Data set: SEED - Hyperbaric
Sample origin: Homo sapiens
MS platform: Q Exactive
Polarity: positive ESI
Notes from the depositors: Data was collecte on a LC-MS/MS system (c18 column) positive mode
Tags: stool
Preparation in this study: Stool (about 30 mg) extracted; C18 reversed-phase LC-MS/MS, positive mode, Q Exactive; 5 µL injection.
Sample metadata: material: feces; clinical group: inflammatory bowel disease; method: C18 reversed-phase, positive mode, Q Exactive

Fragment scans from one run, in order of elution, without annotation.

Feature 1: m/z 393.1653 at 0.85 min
dominant (above 30% of base peak): 188.071
intermediate (10-30%): 146.060, 205.097
minor (below 10%): 189.074

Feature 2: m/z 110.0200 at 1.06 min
dominant (above 30% of base peak): 87.004
intermediate (10-30%): 79.018, 88.023, 96.009
minor (below 10%): 56.965, 77.999

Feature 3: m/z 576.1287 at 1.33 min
dominant (above 30% of base peak): 210.044, 236.023, 254.033, 397.071
intermediate (10-30%): 192.033, 228.055, 327.101, 415.081
minor (below 10%): 186.124, 218.011, 272.044, 353.081, 398.075

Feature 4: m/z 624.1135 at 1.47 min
dominant (above 30% of base peak): 208.028, 226.039, 270.028, 385.071, 429.060
intermediate (10-30%): 252.018, 341.081, 367.060, 403.081, 447.071
minor (below 10%): 343.059, 359.091, 386.075, 430.063

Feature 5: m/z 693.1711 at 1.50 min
dominant (above 30% of base peak): 259.075, 277.085
intermediate (10-30%): 206.049, 260.059, 269.044, 321.075, 454.128, 498.117
minor (below 10%): 97.991, 116.002, 134.012, 160.028, 188.038, 218.049, 224.060, 251.033, 260.079, 318.076, 336.086, 339.087

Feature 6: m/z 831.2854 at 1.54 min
dominant (above 30% of base peak): 259.075, 277.086
intermediate (10-30%): 344.128, 567.177
minor (below 10%): 142.017, 160.028, 192.033, 206.049, 260.082, 479.194, 523.186

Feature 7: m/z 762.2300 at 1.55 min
dominant (above 30% of base peak): 259.075, 277.086
intermediate (10-30%): 206.049, 344.128, 567.177
minor (below 10%): 116.002, 142.018, 160.028, 192.033, 260.055, 479.199, 523.188

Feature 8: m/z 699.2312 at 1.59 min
dominant (above 30% of base peak): 303.065, 435.121
intermediate (10-30%): 130.050, 281.070, 294.059, 312.069
minor (below 10%): 272.065

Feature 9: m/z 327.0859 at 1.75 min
dominant (above 30% of base peak): 116.002, 134.012, 237.091, 255.101
intermediate (10-30%): 97.991, 196.064, 214.075, 256.085, 273.112
minor (below 10%): 70.065, 152.023, 238.075, 256.106, 299.091

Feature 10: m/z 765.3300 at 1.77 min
dominant (above 30% of base peak): 237.091, 255.101, 273.113, 523.210
intermediate (10-30%): 322.143
minor (below 10%): 76.929, 84.082, 125.902, 142.017, 145.992, 148.912, 167.932, 185.021, 227.070, 246.036, 247.270, 323.127, 468.308, 639.068

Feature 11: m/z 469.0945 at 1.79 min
dominant (above 30% of base peak): 116.002, 237.091, 255.102, 299.091
intermediate (10-30%): 97.991, 134.012, 214.075, 238.074, 273.112, 317.102
minor (below 10%): 196.065, 203.034, 256.082, 281.080, 290.085, 373.038

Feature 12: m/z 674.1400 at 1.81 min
dominant (above 30% of base peak): 237.091, 255.101, 299.091, 469.095
intermediate (10-30%): 116.002, 265.115, 273.112, 317.102, 487.106
minor (below 10%): 72.081, 134.013, 238.075, 470.098
